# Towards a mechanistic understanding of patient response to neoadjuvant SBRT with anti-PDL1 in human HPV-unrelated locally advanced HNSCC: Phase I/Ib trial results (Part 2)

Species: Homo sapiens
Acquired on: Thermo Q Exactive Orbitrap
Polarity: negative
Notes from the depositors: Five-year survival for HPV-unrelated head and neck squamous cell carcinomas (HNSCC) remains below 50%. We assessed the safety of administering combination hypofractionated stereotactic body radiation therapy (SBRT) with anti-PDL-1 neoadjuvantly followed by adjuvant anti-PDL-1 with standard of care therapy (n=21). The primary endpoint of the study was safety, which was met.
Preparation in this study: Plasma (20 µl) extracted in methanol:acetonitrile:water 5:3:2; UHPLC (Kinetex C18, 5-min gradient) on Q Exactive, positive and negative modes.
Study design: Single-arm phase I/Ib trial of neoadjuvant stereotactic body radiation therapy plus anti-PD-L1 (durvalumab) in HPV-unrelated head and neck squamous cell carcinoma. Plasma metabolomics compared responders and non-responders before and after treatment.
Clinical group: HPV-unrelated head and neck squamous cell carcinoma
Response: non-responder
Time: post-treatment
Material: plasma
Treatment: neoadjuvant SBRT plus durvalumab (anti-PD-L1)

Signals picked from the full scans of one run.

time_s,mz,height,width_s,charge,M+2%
35,183.516,4.5e5,2,-,-
35,387.035,2.8e5,2,-,-
35,217.082,2.5e5,3,-,-
35,391.009,2.4e5,3,-,-
35,305.098,2.0e5,3,-,-
35,130.050,2.0e5,2,-,-
35,291.083,3.8e8,3,1,2
35,164.010,3.7e8,2,2,-
35,329.030,7.8e7,3,1,1
35,145.037,5.8e7,3,1,-
35,123.042,1.8e7,3,-,-
35,389.050,1.4e7,2,1,4
35,166.007,8.1e6,2,1,11
35,261.073,6.6e6,2,1,2
35,233.077,4.6e6,4,1,-
35,659.068,3.3e6,3,1,6
35,174.040,2.4e6,2,1,-
35,165.008,2.1e6,2,2,-
35,289.068,1.8e6,2,1,-
35,157.097,1.5e6,2,1,-
35,272.065,1.5e6,2,-,-
35,247.093,1.3e6,2,1,-
35,333.023,1.3e6,3,1,-
35,273.073,1.2e6,2,1,-
35,101.047,1.0e6,3,-,-
35,268.055,9.1e5,2,-,-
35,190.035,8.9e5,2,-,-
35,116.034,8.3e5,3,-,-
35,254.993,6.8e5,2,-,-
35,88.039,6.3e5,2,-,-
35,351.997,6.2e5,3,-,-
35,352.997,5.5e5,3,-,-
35,405.028,5.5e5,2,-,-
35,238.834,5.5e5,4,-,-
35,258.016,5.3e5,4,-,-
35,202.095,5.1e5,2,-,-
35,186.979,5.0e5,2,-,-
35,245.077,4.6e5,2,-,-
35,100.039,4.5e5,3,-,-
35,159.113,4.3e5,2,-,-
35,256.001,4.3e5,2,-,-
35,207.014,4.2e5,2,-,-
35,330.094,4.1e5,2,-,-
35,228.990,3.7e5,3,-,-
35,212.958,3.5e5,2,-,-
35,72.992,3.3e5,5,-,-
35,563.115,3.2e5,3,-,-
35,171.076,3.1e5,2,-,-
35,202.002,2.8e5,2,-,-
35,272.033,2.8e5,3,-,-
35,283.025,2.7e5,2,-,-
35,203.103,2.6e5,2,-,-
35,175.993,2.5e5,3,-,-
35,197.000,2.5e5,2,-,-
35,254.981,2.4e5,2,-,-
35,973.126,2.3e5,2,-,-
35,299.019,2.3e5,3,-,-
35,240.990,2.3e5,2,-,-
35,212.065,2.2e5,1,-,-
35,311.037,2.0e5,2,-,-
35,224.065,1.9e5,2,-,-
36,156.022,3.7e7,2,2,-
36,191.019,3.3e7,4,1,1
36,313.053,3.1e7,2,1,14
36,96.959,2.2e7,2,-,-
36,284.033,7.7e6,2,1,-
36,215.067,5.8e6,4,1,-
36,157.020,5.2e6,2,2,-
36,329.532,2.5e6,2,-,-
36,123.544,1.8e6,1,-,-
36,643.090,1.7e6,3,1,18
36,494.049,1.5e6,2,2,-
36,112.936,9.7e5,2,-,-
36,426.997,9.6e5,2,-,-
36,98.954,8.7e5,2,-,-
36,486.060,8.5e5,2,2,-
36,111.007,7.2e5,4,1,-
36,166.509,6.7e5,3,2,-
36,149.008,5.5e5,2,-,-
36,184.985,5.1e5,3,-,-
36,257.021,5.0e5,3,-,-
36,354.993,4.2e5,1,-,-
36,321.042,4.0e5,2,-,-
36,353.010,3.4e5,5,-,-
36,269.009,3.4e5,2,-,-
36,240.042,3.3e5,3,-,-
36,411.020,3.3e5,2,-,-
36,256.014,3.3e5,2,-,-
36,91.029,2.5e5,3,-,-
36,353.995,2.5e5,3,-,-
36,271.025,2.4e5,2,-,-
36,356.992,2.4e5,2,-,-
36,283.042,2.4e5,2,-,-
36,719.088,2.4e5,2,-,-
36,171.000,2.3e5,3,-,-
36,426.021,2.2e5,2,-,-
36,201.979,2.2e5,2,-,-
36,172.008,2.2e5,2,-,-
36,185.971,2.1e5,2,-,-
36,327.015,2.1e5,3,-,-
